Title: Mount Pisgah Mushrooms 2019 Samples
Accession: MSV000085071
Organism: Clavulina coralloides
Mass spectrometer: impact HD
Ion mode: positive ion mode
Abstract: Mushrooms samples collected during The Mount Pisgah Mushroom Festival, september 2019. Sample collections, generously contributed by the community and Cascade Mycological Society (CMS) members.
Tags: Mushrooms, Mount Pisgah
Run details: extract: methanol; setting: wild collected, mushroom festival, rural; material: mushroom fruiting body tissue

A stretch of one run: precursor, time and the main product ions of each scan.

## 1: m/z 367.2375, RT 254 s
367.2370 : 1000, 365.3055 : 102, 365.2269 : 41, 365.1830 : 30, 295.2215 : 20, 267.1424 : 15, 249.1374 : 20, 229.0577 : 16, 221.0900 : 20, 211.0798 : 13, 207.1350 : 17, 191.0032 : 14, 181.1015 : 13, 181.0634 : 18, 179.0831 : 15, 151.0518 : 14, 145.0787 : 15, 145.0418 : 14, 143.0623 : 15, 133.0748 : 13, 109.0747 : 34, 93.0433 : 15

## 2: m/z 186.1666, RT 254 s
186.1667 : 768, 184.1488 : 26, 117.0846 : 77, 116.0817 : 1000, 114.0641 : 23, 99.0545 : 23, 96.0515 : 22, 88.0480 : 136, 71.0552 : 33

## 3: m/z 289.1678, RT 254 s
272.2462 : 52, 243.2359 : 140, 242.2331 : 1000, 171.0967 : 35, 159.0950 : 47, 149.0735 : 93, 145.0430 : 40, 131.0616 : 35, 129.0464 : 32, 123.0558 : 65, 122.0570 : 52, 119.0602 : 44, 118.0616 : 56, 117.0448 : 53, 107.0236 : 73, 105.0425 : 75, 95.0218 : 37, 93.0419 : 50, 91.0257 : 45, 88.0469 : 161, 81.0414 : 33, 79.0236 : 34

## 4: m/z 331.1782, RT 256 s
331.1773 : 1000, 329.1614 : 25, 293.1942 : 20, 259.0744 : 20, 241.0589 : 24, 223.0450 : 24, 199.0485 : 18, 195.0490 : 22, 158.0847 : 28, 151.0904 : 20, 149.0743 : 25, 135.0931 : 19, 133.0782 : 35, 131.0621 : 27, 125.0739 : 19, 121.0768 : 37, 107.0591 : 21, 97.0759 : 37, 95.0576 : 50, 93.0399 : 29, 81.0400 : 33, 79.0245 : 20

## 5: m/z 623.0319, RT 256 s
623.0318 : 1000, 558.0145 : 235, 541.0073 : 77, 540.0045 : 789, 477.9847 : 303, 475.9897 : 164, 457.9781 : 56, 455.9838 : 167, 415.9661 : 119, 413.9727 : 100, 393.9625 : 153, 351.9497 : 55, 331.9432 : 75, 289.9339 : 52, 269.9242 : 39

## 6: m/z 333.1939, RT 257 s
333.1923 : 1000, 331.1761 : 278, 317.1721 : 38, 315.1808 : 52, 314.1980 : 48, 283.1108 : 36, 265.0969 : 51, 239.0431 : 78, 203.0212 : 50, 173.0713 : 36, 131.0582 : 96, 101.0324 : 36, 95.0586 : 36

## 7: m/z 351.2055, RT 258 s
351.2051 : 1000, 349.1894 : 114, 349.1524 : 56, 283.1096 : 47, 277.1649 : 40, 265.0963 : 76, 247.0808 : 62, 237.0941 : 46, 229.0621 : 45, 225.0890 : 40, 221.0969 : 61, 221.0613 : 61, 217.0683 : 46, 211.0524 : 57, 203.0918 : 40, 203.0466 : 68, 193.0610 : 40, 155.0109 : 38, 149.0736 : 49, 148.0676 : 39, 143.0643 : 47, 121.0744 : 38

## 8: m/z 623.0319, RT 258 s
623.0317 : 1000, 558.0144 : 252, 541.0065 : 95, 540.0035 : 840, 477.9857 : 305, 475.9895 : 150, 457.9784 : 63, 455.9822 : 134, 415.9675 : 94, 413.9720 : 99, 393.9651 : 164, 353.9468 : 41, 351.9515 : 61, 331.9434 : 81, 289.9288 : 43, 269.9254 : 41

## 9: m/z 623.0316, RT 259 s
623.0320 : 1000, 558.0157 : 269, 541.0070 : 90, 540.0043 : 800, 477.9849 : 304, 475.9901 : 166, 457.9843 : 43, 455.9836 : 125, 415.9667 : 116, 413.9712 : 84, 393.9646 : 173, 351.9518 : 58, 331.9444 : 100, 289.9307 : 47, 269.9256 : 40

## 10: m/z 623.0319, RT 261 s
623.0316 : 1000, 558.0153 : 253, 541.0059 : 102, 540.0033 : 836, 478.9829 : 38, 477.9858 : 295, 475.9889 : 179, 457.9782 : 48, 455.9828 : 149, 415.9659 : 119, 413.9706 : 120, 393.9632 : 160, 351.9513 : 62, 331.9461 : 88, 329.9489 : 42, 289.9335 : 45

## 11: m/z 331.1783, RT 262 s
331.1780 : 1000, 303.1826 : 66, 271.0709 : 68, 261.0891 : 37, 253.0605 : 40, 247.0750 : 39, 243.0760 : 52, 231.0739 : 62, 229.0575 : 62, 217.0615 : 54, 213.0620 : 42, 211.0450 : 60, 199.0463 : 40, 195.0504 : 57, 171.0105 : 46, 159.0945 : 30, 151.0888 : 32, 133.0770 : 61, 123.0560 : 33, 98.9563 : 40, 95.0579 : 36, 93.0411 : 28

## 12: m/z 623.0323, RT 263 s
623.0313 : 1000, 558.0151 : 237, 541.0067 : 101, 540.0040 : 776, 477.9857 : 286, 475.9903 : 165, 457.9784 : 48, 455.9837 : 150, 415.9663 : 98, 413.9694 : 89, 393.9637 : 148, 351.9518 : 48, 331.9441 : 61, 317.1615 : 51, 289.9316 : 44

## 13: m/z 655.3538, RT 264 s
655.3506 : 142, 383.1651 : 92, 366.1582 : 216, 365.1554 : 1000, 351.2045 : 281, 349.1911 : 247, 348.1476 : 133, 347.1435 : 604, 345.1926 : 100, 345.1540 : 80, 332.1826 : 108, 331.1775 : 530, 289.0836 : 149, 272.0761 : 82, 271.0729 : 386, 261.0860 : 82, 253.0611 : 174, 247.0712 : 142, 231.0757 : 155, 229.0587 : 93, 213.0630 : 109, 211.0458 : 103

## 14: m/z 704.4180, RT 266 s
704.4156 : 91, 701.4569 : 92, 399.2384 : 259, 398.2351 : 1000, 397.2480 : 297, 395.2063 : 72, 393.2169 : 141, 393.1620 : 161, 365.2206 : 125, 365.1570 : 87, 335.2083 : 105, 332.1827 : 220, 331.1775 : 772, 303.1826 : 88, 209.1004 : 201, 191.0882 : 163, 184.0544 : 285, 173.0757 : 236, 163.0912 : 177, 145.0766 : 151, 135.0939 : 70, 107.0232 : 73

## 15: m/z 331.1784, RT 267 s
331.1779 : 1000, 247.0728 : 60, 241.0576 : 45, 229.0592 : 46, 215.0507 : 31, 213.0649 : 52, 212.0483 : 35, 195.0497 : 54, 183.0121 : 30, 177.1109 : 37, 171.0104 : 26, 167.0696 : 28, 155.0647 : 29, 151.0909 : 34, 147.0976 : 29, 133.0774 : 40, 121.0782 : 27, 109.0747 : 33, 107.0590 : 52, 107.0221 : 27, 95.0567 : 42, 93.0385 : 27

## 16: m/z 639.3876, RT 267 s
367.2431 : 22, 335.2098 : 273, 333.1926 : 113, 332.1817 : 174, 331.1772 : 1000, 329.1638 : 31

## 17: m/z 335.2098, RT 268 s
335.2098 : 1000, 333.1900 : 79, 317.2021 : 11, 279.1409 : 12, 259.0711 : 15, 225.0968 : 122, 223.1156 : 26, 207.1193 : 12, 207.0878 : 20, 171.0953 : 22, 149.0753 : 21, 145.0792 : 12, 130.0554 : 17, 121.0741 : 13, 95.0581 : 18, 95.0202 : 13, 84.0503 : 14

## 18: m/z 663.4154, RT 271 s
663.4155 : 126, 387.1985 : 70, 371.1938 : 20, 370.1901 : 223, 369.1870 : 1000, 357.1937 : 34, 352.1783 : 97, 351.1756 : 448, 349.1908 : 27, 336.2133 : 36, 335.2095 : 173, 333.1638 : 61, 260.0740 : 22, 259.0723 : 153, 241.0605 : 121, 223.0480 : 57

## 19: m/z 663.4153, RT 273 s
663.4160 : 112, 661.3797 : 117, 631.3713 : 97, 438.1912 : 151, 437.1877 : 746, 371.1933 : 151, 370.1925 : 214, 369.1871 : 1000, 365.1562 : 105, 357.1950 : 147, 353.1634 : 267, 352.1761 : 225, 351.1759 : 657, 347.1422 : 107, 336.2176 : 161, 335.2092 : 470, 269.0952 : 76, 259.0718 : 168, 241.0641 : 125, 236.1330 : 348, 184.0525 : 100, 119.0623 : 160

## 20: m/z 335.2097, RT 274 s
335.2092 : 1000, 333.1919 : 97, 209.1171 : 31, 200.9917 : 26, 195.0819 : 27, 176.1325 : 32, 164.0879 : 29, 161.1091 : 25, 143.0638 : 26, 137.0722 : 45, 135.0959 : 26, 133.0783 : 38, 131.0600 : 39, 109.0421 : 28, 107.0566 : 27, 91.0261 : 28, 79.0264 : 31

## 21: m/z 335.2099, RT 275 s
335.2096 : 1000, 333.1889 : 28, 294.2305 : 13, 277.1705 : 12, 276.2140 : 10, 251.0737 : 11, 249.1299 : 9, 247.0703 : 25, 244.1166 : 11, 237.0689 : 13, 229.0580 : 29, 207.0829 : 11, 199.1300 : 11, 195.0806 : 36, 178.0694 : 9, 163.0946 : 13, 131.0589 : 9, 123.0564 : 11, 119.0610 : 10, 105.0421 : 18, 95.0597 : 14, 91.0281 : 12

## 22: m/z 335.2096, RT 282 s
335.2083 : 1000, 333.1942 : 566, 317.2030 : 97, 277.1654 : 67, 236.1286 : 57, 213.1077 : 58, 167.0645 : 94, 164.0858 : 68, 163.0914 : 55, 150.0377 : 68, 109.0390 : 109

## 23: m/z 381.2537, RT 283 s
381.2527 : 1000, 379.1883 : 27, 351.1851 : 31, 259.0693 : 27, 169.0806 : 24, 145.0800 : 40, 139.0546 : 28, 121.0406 : 33

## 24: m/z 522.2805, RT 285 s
350.2625 : 120, 338.2667 : 253, 337.2646 : 1000, 333.1910 : 37, 263.2233 : 124, 245.2115 : 51, 175.1300 : 47, 173.0020 : 190, 154.9894 : 165, 149.1104 : 39, 147.0951 : 44, 137.1062 : 34, 121.0757 : 45, 119.0603 : 45, 109.0755 : 49, 107.0600 : 36, 106.0251 : 84, 98.9575 : 133, 95.0591 : 52, 88.0096 : 53, 81.0409 : 41, 67.0225 : 37

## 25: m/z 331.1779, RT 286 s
331.1776 : 1000, 329.1620 : 12, 322.1707 : 10, 303.1502 : 9, 287.1806 : 8, 259.0862 : 6, 257.0930 : 8, 239.0773 : 10, 172.0666 : 7, 163.0908 : 11, 157.0799 : 14, 149.0744 : 8, 149.0359 : 11, 146.0739 : 8, 133.0783 : 13, 131.0602 : 6, 123.0947 : 10, 119.0638 : 8, 105.0417 : 10, 95.0574 : 7, 91.0261 : 14, 81.0391 : 7

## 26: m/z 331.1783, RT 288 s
331.1783 : 1000, 329.1626 : 43, 314.1394 : 16, 313.1365 : 159, 301.1019 : 19, 265.0727 : 18, 237.0692 : 24, 205.1030 : 20, 173.0280 : 18, 157.0831 : 19, 155.0164 : 18, 147.0946 : 29, 146.9736 : 18, 133.0790 : 18, 131.0624 : 17, 128.9609 : 21, 119.0594 : 32, 110.9502 : 40, 105.0429 : 33, 97.9393 : 19, 93.0422 : 19, 91.0258 : 31

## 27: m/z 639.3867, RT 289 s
639.3815 : 21, 543.3271 : 28, 381.1518 : 65, 365.1524 : 26, 364.1438 : 30, 363.1403 : 179, 351.1448 : 52, 345.1266 : 60, 336.2128 : 30, 335.2094 : 162, 333.1924 : 55, 332.1821 : 146, 331.1776 : 831, 330.1657 : 443, 329.1625 : 1000, 231.0739 : 28, 213.0642 : 23

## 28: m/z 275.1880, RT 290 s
275.1874 : 406, 201.1102 : 90, 171.0949 : 94, 161.1108 : 135, 159.0956 : 253, 157.0820 : 109, 147.0939 : 469, 147.0227 : 96, 146.0831 : 136, 145.0786 : 248, 133.0771 : 474, 132.0665 : 96, 131.0615 : 458, 120.0640 : 146, 119.0610 : 896, 118.0490 : 99, 117.0456 : 295, 107.0600 : 186, 106.0477 : 120, 105.0435 : 1000, 93.0423 : 247, 91.0258 : 647

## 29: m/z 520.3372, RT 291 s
520.3372 : 142, 503.3297 : 22, 502.3242 : 41, 337.2638 : 30, 258.0977 : 27, 185.0576 : 80, 184.0546 : 1000, 124.9756 : 66, 105.0841 : 29, 104.0806 : 223, 86.0677 : 45

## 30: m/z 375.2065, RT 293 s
375.2062 : 1000, 373.2669 : 24, 347.1397 : 122, 345.1930 : 51, 344.1817 : 150, 343.1786 : 772, 333.1561 : 28, 329.1362 : 66, 314.2047 : 36, 235.0798 : 25, 233.1161 : 24, 209.1075 : 26, 198.1345 : 25, 142.0531 : 27, 133.0769 : 37, 133.0416 : 31, 131.0611 : 24, 119.0604 : 30, 107.0590 : 27, 107.0217 : 28, 93.0415 : 44

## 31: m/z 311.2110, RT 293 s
294.2036 : 132, 293.1993 : 1000, 275.1892 : 38, 193.1058 : 25, 165.1049 : 40, 149.1093 : 23, 147.0960 : 30, 133.0777 : 32, 131.0626 : 46, 125.0726 : 26, 121.0406 : 49, 119.0615 : 34, 109.0774 : 29, 109.0384 : 34, 107.0594 : 40, 105.0430 : 24, 95.0583 : 24, 95.0218 : 35, 93.0431 : 58, 91.0257 : 39, 83.0574 : 23, 81.0399 : 31

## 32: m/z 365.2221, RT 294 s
365.2219 : 1000, 363.2422 : 104, 319.1409 : 25, 252.0385 : 30, 211.0488 : 27, 149.0065 : 27

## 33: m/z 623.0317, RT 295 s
623.0311 : 1000, 558.0157 : 238, 541.0058 : 79, 540.0040 : 814, 477.9855 : 271, 475.9888 : 149, 457.9817 : 55, 455.9821 : 159, 415.9658 : 108, 413.9699 : 98, 393.9647 : 150, 351.9512 : 69, 333.1936 : 46, 331.9435 : 74, 313.1669 : 95, 289.9315 : 48

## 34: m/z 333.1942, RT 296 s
333.1947 : 1000, 331.1794 : 121, 247.0796 : 48, 234.1131 : 43, 221.0728 : 43, 205.1030 : 79, 153.0679 : 153

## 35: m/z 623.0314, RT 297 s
623.0323 : 1000, 558.0175 : 245, 541.0059 : 90, 540.0042 : 777, 477.9836 : 307, 475.9897 : 161, 457.9785 : 41, 455.9824 : 153, 415.9650 : 87, 413.9696 : 102, 393.9648 : 173, 353.9459 : 40, 351.9529 : 53, 333.1953 : 83, 331.9439 : 72, 311.1502 : 88, 289.9310 : 43

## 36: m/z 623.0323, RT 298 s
623.0317 : 1000, 558.0162 : 225, 541.0075 : 77, 540.0039 : 795, 478.9833 : 36, 477.9854 : 271, 475.9903 : 147, 457.9806 : 48, 455.9812 : 136, 415.9674 : 99, 413.9704 : 95, 393.9629 : 151, 353.9444 : 42, 351.9506 : 64, 333.9385 : 36, 331.9451 : 73

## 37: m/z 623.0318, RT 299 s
623.0319 : 1000, 558.0154 : 254, 541.0063 : 72, 540.0037 : 845, 477.9861 : 269, 475.9889 : 151, 457.9803 : 44, 455.9824 : 130, 415.9670 : 105, 413.9711 : 111, 393.9635 : 156, 351.9525 : 58, 331.9438 : 75

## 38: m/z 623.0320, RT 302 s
623.0331 : 1000, 558.0158 : 273, 541.0065 : 74, 540.0048 : 869, 477.9851 : 302, 475.9896 : 148, 455.9823 : 126, 415.9674 : 111, 413.9692 : 107, 393.9623 : 165, 353.9469 : 37, 351.9504 : 52, 349.1599 : 79, 331.9440 : 82, 331.1490 : 42, 289.9318 : 52

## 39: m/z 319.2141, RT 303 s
319.2127 : 1000, 317.1699 : 242, 301.2046 : 232, 265.0918 : 66, 235.0981 : 47, 185.1137 : 52, 185.0335 : 50, 175.0537 : 56, 173.0125 : 47, 172.0214 : 47, 154.0079 : 58, 141.0680 : 71, 135.0944 : 50, 133.0136 : 61, 110.9496 : 239, 109.0741 : 67, 109.0377 : 55, 107.0584 : 79, 105.0428 : 47, 104.9731 : 70, 95.0572 : 60

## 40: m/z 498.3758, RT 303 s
498.3748 : 331, 481.3694 : 37, 480.3645 : 76, 237.1372 : 113, 236.1341 : 1000, 162.0916 : 31, 144.0792 : 40

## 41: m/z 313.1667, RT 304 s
313.1686 : 1000, 293.1932 : 37, 273.1752 : 119, 221.0774 : 38, 217.0602 : 37, 199.0478 : 43, 189.0298 : 39, 171.0979 : 40, 163.0916 : 62, 146.9745 : 57, 145.0443 : 61, 137.0039 : 40, 135.0935 : 39, 128.0360 : 36, 121.0756 : 85, 117.0430 : 36, 109.0753 : 53, 105.0452 : 73, 95.0196 : 39, 93.0403 : 41, 91.0273 : 64, 81.0418 : 39

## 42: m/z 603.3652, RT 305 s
316.1865 : 28, 315.1821 : 205, 314.1698 : 185, 313.1669 : 1000

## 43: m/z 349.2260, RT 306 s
349.2258 : 1000, 273.1733 : 7, 222.1019 : 8, 221.0984 : 102, 147.0586 : 5

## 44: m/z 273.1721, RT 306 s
273.1713 : 1000, 245.1743 : 288, 175.0915 : 245, 171.0967 : 171, 163.0933 : 191, 161.0752 : 398, 159.0960 : 135, 151.0571 : 151, 147.0555 : 168, 145.0429 : 139, 143.0635 : 141, 133.0784 : 146, 133.0413 : 344, 131.0614 : 179, 123.0558 : 142, 119.0623 : 135, 117.0457 : 203, 107.0589 : 192, 107.0235 : 146, 105.0436 : 419, 95.0573 : 127, 93.0422 : 165

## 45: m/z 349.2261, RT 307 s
349.2254 : 1000, 299.1001 : 24, 291.1760 : 20, 273.1722 : 35, 273.0993 : 18, 245.0603 : 16, 221.0977 : 106, 195.0513 : 22, 140.1232 : 15, 133.0772 : 26, 93.0410 : 24

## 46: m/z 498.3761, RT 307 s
498.3759 : 774, 481.3700 : 46, 480.3644 : 141, 237.1381 : 127, 236.1343 : 1000, 144.0795 : 47

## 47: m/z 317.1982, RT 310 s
317.1964 : 1000, 187.0892 : 48, 173.0800 : 44, 159.0961 : 50, 145.0788 : 142, 143.0614 : 54, 135.0585 : 62, 131.0621 : 86, 110.9510 : 56, 109.0415 : 66, 105.0411 : 68, 95.0571 : 74, 95.0200 : 48, 91.0256 : 56, 84.9300 : 48

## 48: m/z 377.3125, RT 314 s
377.3123 : 521, 253.1798 : 116, 252.1738 : 161, 251.1645 : 140, 237.1482 : 110, 225.1462 : 62, 211.1302 : 100, 209.1153 : 53, 199.1311 : 60, 197.1144 : 66, 183.0981 : 94, 171.0964 : 87, 160.0994 : 62, 159.0958 : 503, 158.0834 : 107, 157.0799 : 1000, 149.1107 : 63, 142.0554 : 64, 121.0767 : 57, 107.0593 : 55, 81.0405 : 51, 69.0393 : 100

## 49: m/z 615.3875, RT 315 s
615.3871 : 1000, 613.3688 : 124, 613.3366 : 116, 612.3574 : 52, 377.3132 : 43, 349.2273 : 73, 329.1643 : 52, 319.2094 : 95, 318.2024 : 436, 317.1985 : 727, 291.1791 : 60, 273.1725 : 124, 187.0928 : 49, 165.1053 : 67, 163.0890 : 40, 149.0738 : 59, 138.0699 : 57, 135.0925 : 42, 131.0612 : 49, 107.0607 : 46, 93.0393 : 43, 81.0411 : 40

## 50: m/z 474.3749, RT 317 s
474.3750 : 665, 457.3668 : 47, 456.3635 : 141, 313.2634 : 27, 237.1378 : 117, 236.1343 : 1000, 144.0794 : 48

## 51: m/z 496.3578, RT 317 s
496.3572 : 192, 411.2888 : 26, 410.2905 : 237, 409.2865 : 1000, 394.2960 : 35, 393.2908 : 148, 236.1334 : 65

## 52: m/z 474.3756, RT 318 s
474.3751 : 576, 471.3174 : 21, 457.3646 : 41, 456.3637 : 118, 313.2623 : 32, 237.1381 : 115, 236.1345 : 1000, 147.0948 : 21, 144.0794 : 52, 109.0758 : 25

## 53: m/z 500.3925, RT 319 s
500.3903 : 513, 498.3763 : 83, 498.3205 : 55, 498.2787 : 130, 497.2842 : 270, 482.3722 : 125, 482.2875 : 58, 481.2843 : 162, 479.2713 : 62, 410.2886 : 209, 409.2841 : 47, 393.2931 : 43, 273.1735 : 74, 238.1124 : 52, 237.1377 : 186, 236.1345 : 1000, 161.1129 : 42, 147.0566 : 40, 145.0779 : 39, 144.0785 : 73, 121.0758 : 51, 91.0300 : 62

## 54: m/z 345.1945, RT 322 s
345.1944 : 1000, 343.2056 : 26, 264.0783 : 32, 236.1348 : 92, 175.0927 : 22, 117.0409 : 24, 106.0400 : 24

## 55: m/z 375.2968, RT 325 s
375.2968 : 1000, 252.1683 : 63, 251.1639 : 416, 250.1566 : 603, 249.1499 : 635, 236.1380 : 104, 235.1335 : 444, 234.1250 : 107, 224.1361 : 61, 223.1324 : 253, 222.1232 : 125, 221.1153 : 118, 211.1317 : 159, 210.1227 : 96, 209.1157 : 263, 208.1087 : 135, 207.0985 : 77, 197.1144 : 88, 195.0987 : 219, 183.0978 : 80, 157.0799 : 264, 69.0397 : 62

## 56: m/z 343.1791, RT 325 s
343.1780 : 1000, 209.0965 : 244, 131.0578 : 42

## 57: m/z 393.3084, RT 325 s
376.2991 : 194, 375.2968 : 862, 267.1610 : 121, 251.1638 : 576, 250.1562 : 805, 249.1490 : 1000, 236.1381 : 184, 235.1328 : 628, 234.1241 : 243, 223.1325 : 354, 222.1235 : 146, 221.1162 : 193, 211.1312 : 216, 210.1210 : 147, 209.1149 : 424, 208.1071 : 170, 207.0995 : 182, 197.1146 : 210, 195.0985 : 379, 175.0920 : 133, 157.0800 : 545, 69.0394 : 138

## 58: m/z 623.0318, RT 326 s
623.0317 : 1000, 621.3763 : 185, 558.0142 : 221, 541.0095 : 82, 540.0047 : 892, 529.3488 : 86, 507.3643 : 48, 478.9856 : 48, 477.9840 : 245, 475.9900 : 163, 457.9779 : 51, 455.9822 : 141, 415.9658 : 116, 413.9715 : 106, 393.9636 : 193, 351.9518 : 60, 331.9434 : 90

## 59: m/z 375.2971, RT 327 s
375.2972 : 991, 263.1644 : 138, 252.1677 : 117, 251.1644 : 549, 250.1575 : 900, 249.1499 : 1000, 236.1350 : 227, 235.1322 : 708, 234.1275 : 118, 223.1331 : 409, 222.1223 : 165, 221.1161 : 199, 211.1316 : 145, 209.1135 : 444, 208.1085 : 311, 196.1035 : 207, 195.1009 : 274, 194.0904 : 167, 183.1005 : 104, 182.0891 : 119, 159.0952 : 155, 157.0813 : 388

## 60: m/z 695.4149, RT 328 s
695.4153 : 1000, 693.4672 : 26, 693.3966 : 114, 637.3802 : 12, 635.3470 : 11, 605.3914 : 15, 560.3255 : 13, 559.3344 : 16, 514.3568 : 10, 513.3489 : 24, 403.2003 : 11, 389.2219 : 10, 388.2108 : 24, 387.2068 : 108, 365.2254 : 11, 332.1821 : 31, 331.1786 : 135, 314.1740 : 10, 313.1659 : 14, 184.0537 : 88, 119.0607 : 10, 86.0667 : 11
